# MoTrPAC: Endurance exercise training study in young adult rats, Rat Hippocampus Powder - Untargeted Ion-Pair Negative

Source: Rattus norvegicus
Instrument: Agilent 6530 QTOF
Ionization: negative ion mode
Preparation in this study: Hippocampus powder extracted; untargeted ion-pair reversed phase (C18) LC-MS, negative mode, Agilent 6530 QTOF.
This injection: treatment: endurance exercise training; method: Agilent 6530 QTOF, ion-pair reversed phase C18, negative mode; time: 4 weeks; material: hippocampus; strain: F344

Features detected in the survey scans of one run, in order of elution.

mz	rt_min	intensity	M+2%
807.506	15.32	1.4e3	-
605.478	15.32	1.4e3	-
800.355	15.32	1.2e3	-
718.354	15.33	4.1e3	-
1045.666	15.33	3.0e3	32
806.303	15.33	2.7e3	-
530.304	15.33	1.9e3	-
569.347	15.33	1.8e3	-
820.515	15.33	1.6e3	-
769.423	15.33	1.2e3	-
572.317	15.35	4.1e3	-
461.291	15.35	2.0e3	-
1067.649	15.35	2.0e3	-
1152.626	15.35	1.9e3	-
1052.332	15.35	1.8e3	-
894.257	15.35	1.3e3	-
710.421	15.35	1.1e3	-
161.093	15.35	1.1e3	-
1152.163	15.37	4.5e3	-
484.365	15.37	2.2e3	-
742.273	15.37	1.8e3	-
321.210	15.37	1.8e3	-
487.340	15.37	1.6e3	-
699.385	15.37	1.3e3	-
696.407	15.37	1.2e3	-
668.629	15.37	1.2e3	-
594.340	15.37	1.1e3	-
973.625	15.38	4.1e3	23
389.309	15.38	3.4e3	-
143.992	15.38	3.3e3	-
560.299	15.38	3.3e3	-
421.237	15.38	1.9e3	-
608.354	15.38	1.8e3	-
818.205	15.38	1.7e3	-
566.367	15.38	1.7e3	-
988.159	15.38	1.4e3	-
827.247	15.38	1.3e3	-
680.411	15.38	1.1e3	-
339.231	15.38	1.1e3	-
648.249	15.40	3.3e3	-
1075.693	15.40	3.0e3	-
613.288	15.40	2.1e3	-
1058.604	15.40	2.0e3	-
1071.679	15.40	1.6e3	-
1143.581	15.40	1.5e3	-
698.264	15.40	1.3e3	-
999.641	15.42	2.7e3	-
733.227	15.42	2.6e3	-
1101.710	15.42	2.0e3	-
524.314	15.42	2.0e3	-
1084.620	15.42	1.8e3	-
678.399	15.42	1.3e3	-
435.252	15.42	1.1e3	-
1189.661	15.43	5.0e3	25
506.325	15.43	2.6e3	-
729.386	15.43	2.5e3	-
750.320	15.43	2.3e3	-
747.343	15.43	2.1e3	-
544.284	15.43	1.8e3	-
744.369	15.43	1.6e3	-
696.378	15.43	1.4e3	-
835.294	15.43	1.2e3	-
631.377	15.43	1.2e3	-
903.182	15.43	1.1e3	-
748.550	15.43	1.0e3	-
633.352	15.45	3.9e3	-
511.306	15.45	2.5e3	-
395.248	15.45	2.2e3	-
457.401	15.45	1.2e3	-
494.214	15.47	3.6e3	-
677.454	15.47	3.3e3	-
491.241	15.47	3.1e3	-
655.472	15.47	2.9e3	-
821.434	15.47	1.9e3	-
933.557	15.47	1.9e3	-
509.145	15.47	1.2e3	-
1049.501	15.47	1.2e3	-
907.537	15.47	1.2e3	-
573.242	15.47	1.1e3	-
683.388	15.47	1.1e3	-
1178.179	15.48	4.2e3	15
497.188	15.48	2.2e3	-
335.221	15.48	1.5e3	-
728.591	15.48	1.3e3	-
769.275	15.50	3.8e3	-
984.150	15.50	3.6e3	-
253.218	15.50	3.1e3	-
854.253	15.50	2.5e3	-
939.230	15.50	1.9e3	-
338.195	15.50	1.9e3	-
682.326	15.50	1.8e3	-
681.322	15.52	1.9e3	-
681.371	15.52	1.9e3	-
725.323	15.52	1.7e3	-
1024.209	15.52	1.6e3	-
1109.183	15.52	1.5e3	-
707.391	15.52	1.3e3	-
654.365	15.52	1.2e3	-
444.307	15.52	1.1e3	-
1194.163	15.52	1.1e3	-
483.299	15.52	1.1e3	-
521.262	15.53	4.6e3	-
606.238	15.53	2.5e3	-
691.217	15.53	2.4e3	-
537.321	15.53	1.7e3	-
704.405	15.53	1.5e3	-
579.441	15.53	1.4e3	-
518.288	15.53	1.2e3	-
736.405	15.53	1.1e3	-
909.558	15.55	2.4e3	-
637.194	15.55	1.9e3	-
762.505	15.55	1.6e3	-
608.321	15.55	1.6e3	-
946.149	15.55	1.6e3	-
994.535	15.55	1.4e3	-
925.540	15.55	1.4e3	-
1031.124	15.55	1.2e3	-
799.412	15.57	4.9e3	-
555.191	15.57	4.4e3	-
470.258	15.57	4.3e3	-
485.144	15.57	4.2e3	51
549.243	15.57	4.1e3	-
796.435	15.57	3.6e3	27
776.193	15.57	2.3e3	-
640.167	15.57	2.0e3	-
884.389	15.57	1.9e3	-
541.327	15.57	1.7e3	-
546.284	15.57	1.7e3	-
883.542	15.57	1.6e3	-
861.173	15.57	1.6e3	-
881.414	15.57	1.5e3	-
728.213	15.57	1.2e3	-
558.261	15.58	4.3e3	-
558.166	15.58	4.2e3	-
631.257	15.58	3.8e3	-
1040.657	15.58	2.7e3	-
643.142	15.58	2.6e3	-
634.221	15.58	2.4e3	-
546.290	15.58	2.2e3	-
1037.678	15.58	2.1e3	-
726.389	15.58	1.5e3	-
793.459	15.58	1.5e3	-
782.569	15.58	1.2e3	-
725.148	15.58	1.2e3	-
371.221	15.58	1.0e3	-
511.304	15.60	3.3e3	-
716.234	15.60	2.4e3	-
471.259	15.60	2.3e3	-
971.864	15.60	2.0e3	-
1049.842	15.60	1.3e3	-
886.192	15.60	1.2e3	-
971.177	15.60	1.1e3	-
873.500	15.62	1.9e3	-
801.214	15.62	1.8e3	-
520.313	15.62	1.7e3	-
939.521	15.62	1.4e3	-
601.418	15.63	4.6e3	21
788.520	15.63	4.6e3	-
708.307	15.63	1.4e3	-
882.616	15.63	1.1e3	-
812.590	15.63	1.1e3	-
1142.120	15.65	4.2e3	-
571.337	15.65	3.4e3	-
925.605	15.65	3.3e3	-
1032.567	15.65	3.3e3	-
947.586	15.65	3.2e3	-
629.281	15.65	2.9e3	-
605.455	15.65	2.9e3	-
626.308	15.65	2.9e3	-
1117.543	15.65	2.2e3	-
983.649	15.65	1.6e3	-
711.282	15.65	1.5e3	-
399.325	15.65	1.1e3	-
279.234	15.67	4.6e3	-
572.333	15.67	2.1e3	-
364.211	15.67	1.9e3	-
402.299	15.67	1.3e3	-
650.367	15.67	1.3e3	-
568.353	15.68	2.7e3	-
361.236	15.68	1.9e3	-
433.289	15.68	1.2e3	-
567.342	15.70	4.5e3	-
998.166	15.70	2.9e3	-
564.366	15.70	2.4e3	-
438.300	15.72	1.3e3	-
399.322	15.72	1.1e3	-
634.337	15.73	2.3e3	-
923.525	15.73	1.7e3	-
626.345	15.73	1.7e3	-
627.433	15.75	1.8e3	-
543.341	15.77	4.7e3	-
805.438	15.77	2.8e3	31
540.366	15.77	2.4e3	-
628.323	15.77	1.6e3	-
739.414	15.77	1.3e3	-
756.311	15.77	1.1e3	-
798.275	15.77	1.1e3	-
952.402	15.78	2.7e3	-
1180.194	15.78	1.4e3	-
896.492	15.78	1.1e3	-
464.311	15.80	3.2e3	-
925.262	15.80	2.8e3	-
667.356	15.80	1.7e3	-
671.334	15.80	1.6e3	-
566.102	15.80	1.1e3	-
1010.240	15.82	2.1e3	-
415.308	15.82	2.0e3	-
495.300	15.82	1.7e3	-
596.356	15.83	2.4e3	-
940.002	15.83	1.1e3	-
506.325	15.85	2.2e3	-
1032.369	15.85	1.8e3	-
544.344	15.85	1.5e3	-
414.226	15.85	1.1e3	-
569.358	15.87	4.0e3	-
329.249	15.87	3.2e3	-
566.381	15.87	2.3e3	-
401.899	15.88	3.2e3	-
611.370	15.88	2.2e3	-
610.372	15.90	2.1e3	-
701.400	15.90	1.8e3	-
877.500	15.90	1.5e3	-
908.531	15.90	1.4e3	-
450.298	15.90	1.1e3	-
905.551	15.90	1.1e3	-
715.416	15.92	3.2e3	-
744.288	15.93	1.6e3	-
905.511	15.93	1.2e3	-
905.197	15.95	4.5e3	-
990.176	15.95	3.5e3	-
1075.153	15.95	3.4e3	21
1160.131	15.95	3.1e3	-
552.352	15.95	2.6e3	-
1012.183	15.95	2.0e3	-
983.606	15.95	1.4e3	-
898.506	15.95	1.1e3	-
474.978	15.95	1.1e3	-
562.313	15.97	4.3e3	-
562.356	15.97	2.4e3	-
415.307	15.97	2.1e3	-
712.438	15.97	1.1e3	-
1003.673	15.98	4.1e3	20
647.290	15.98	1.6e3	-
644.316	15.98	1.5e3	-
574.334	15.98	1.5e3	-
1088.651	16.00	2.1e3	-
568.362	16.00	1.9e3	-
1173.628	16.00	1.9e3	-
746.384	16.00	1.6e3	-
834.335	16.00	1.4e3	-
1051.516	16.00	1.2e3	-
831.359	16.00	1.1e3	-
1193.694	16.02	3.8e3	23
749.358	16.02	2.0e3	-
789.445	16.02	1.2e3	-
752.333	16.03	2.8e3	-
506.326	16.03	2.8e3	-
1105.740	16.03	1.3e3	-
949.536	16.03	1.2e3	-
504.217	16.05	3.7e3	-
860.599	16.05	3.2e3	37
863.574	16.05	2.9e3	-
501.243	16.05	2.7e3	-
305.249	16.05	2.5e3	-
507.191	16.05	2.5e3	-
437.144	16.05	2.2e3	-
283.265	16.05	2.0e3	-
586.531	16.05	1.5e3	-
923.863	16.05	1.5e3	-
697.461	16.05	1.4e3	-
945.570	16.05	1.1e3	-
618.433	16.07	4.0e3	-
508.340	16.07	2.9e3	-
811.676	16.07	1.8e3	-
700.434	16.07	1.7e3	-
586.219	16.07	1.6e3	-
583.248	16.07	1.4e3	-
425.189	16.08	2.8e3	-
589.194	16.08	2.4e3	-
948.551	16.08	1.1e3	-
696.345	16.10	1.4e3	-
608.393	16.12	4.0e3	-
835.050	16.12	1.2e3	-
828.499	16.12	1.0e3	-
866.301	16.13	1.6e3	-
951.279	16.13	1.1e3	-
537.488	16.17	4.3e3	19
804.615	16.17	4.2e3	-
644.447	16.17	1.3e3	-
732.456	16.17	1.1e3	-
635.503	16.18	4.0e3	-
451.204	16.18	3.7e3	-
416.242	16.18	3.7e3	-
533.208	16.18	1.9e3	-
669.457	16.18	1.3e3	-
1083.723	16.18	1.2e3	-
752.465	16.18	1.0e3	-
571.854	16.20	4.9e3	-
413.267	16.20	3.1e3	-
667.490	16.20	3.1e3	-
670.464	16.20	2.9e3	-
530.234	16.20	2.4e3	-
463.161	16.20	1.9e3	-
611.544	16.20	1.9e3	-
949.880	16.20	1.6e3	-
612.235	16.20	1.5e3	-
717.503	16.20	1.1e3	-
907.530	16.22	2.6e3	-
527.259	16.22	2.1e3	-
931.528	16.22	1.7e3	-
1026.202	16.22	1.6e3	-
486.876	16.25	2.9e3	-
231.944	16.27	1.9e3	-
804.225	16.28	4.0e3	-
719.247	16.28	3.5e3	-
889.202	16.28	3.2e3	-
974.180	16.28	2.7e3	-
1059.157	16.28	2.3e3	-
546.319	16.28	1.8e3	-
1144.136	16.28	1.6e3	-
634.270	16.30	3.6e3	-
494.330	16.30	2.0e3	-
418.299	16.30	1.5e3	-
435.288	16.30	1.4e3	-
583.336	16.30	1.2e3	-
923.553	16.30	1.2e3	-
736.056	16.30	1.1e3	-
1039.229	16.32	1.3e3	-
410.162	16.32	1.2e3	-
492.319	16.35	2.1e3	-
953.042	16.37	2.0e3	-
490.331	16.37	1.4e3	-
569.357	16.37	1.3e3	-
866.591	16.37	1.1e3	-
1124.209	16.38	1.3e3	-
882.514	16.38	1.2e3	66
444.314	16.40	2.3e3	-
929.111	16.40	1.1e3	-
823.612	16.42	2.1e3	-
443.248	16.42	1.7e3	-
1049.513	16.42	1.5e3	-
889.520	16.42	1.2e3	-
868.064	16.43	1.5e3	-
307.264	16.46	1.3e3	-
467.287	16.48	1.8e3	-
913.582	16.48	1.4e3	-
861.504	16.50	2.5e3	-
1157.991	16.50	1.5e3	-
141.017	16.50	1.4e3	-
351.251	16.50	1.2e3	-
354.228	16.51	1.2e3	-
1077.144	16.51	1.1e3	-
1115.500	16.53	3.3e3	-
1094.016	16.53	1.8e3	-
269.248	16.53	1.5e3	-
1083.024	16.55	3.0e3	-
316.921	16.55	2.1e3	-
878.510	16.55	1.9e3	-
1104.523	16.55	1.6e3	-
1136.503	16.56	1.4e3	-
685.491	16.56	1.1e3	-
1158.488	16.58	1.6e3	-
768.528	16.58	1.4e3	-
748.483	16.58	1.3e3	-
849.533	16.61	2.4e3	-
935.551	16.61	1.0e3	-
527.309	16.63	1.2e3	-
887.572	16.65	1.1e3	-
879.520	16.66	1.5e3	-
572.309	16.66	1.2e3	-
459.333	16.66	1.1e3	-
904.557	16.71	1.5e3	-
835.510	16.71	1.1e3	-
417.323	16.73	2.5e3	-
1133.447	16.73	1.2e3	-
889.527	16.75	1.3e3	-
1076.500	16.75	1.1e3	-
878.553	16.76	2.1e3	-
544.280	16.78	2.8e3	-
729.594	16.78	1.9e3	-
850.537	16.78	1.7e3	-
891.536	16.78	1.5e3	-
390.001	16.78	1.4e3	-
992.518	16.78	1.1e3	-
794.542	16.80	4.9e3	-
878.510	16.80	2.1e3	-
458.332	16.80	1.9e3	-
962.541	16.80	1.9e3	-
513.992	16.80	1.1e3	-
847.573	16.81	1.3e3	-
590.394	16.81	1.2e3	-
763.543	16.83	1.3e3	-
933.544	16.83	1.1e3	-
880.520	16.85	1.9e3	-
494.329	16.86	1.6e3	-
1094.518	16.86	1.3e3	-
707.551	16.86	1.2e3	-
551.031	16.86	1.1e3	-
774.586	16.88	2.0e3	-
917.546	16.88	1.6e3	-
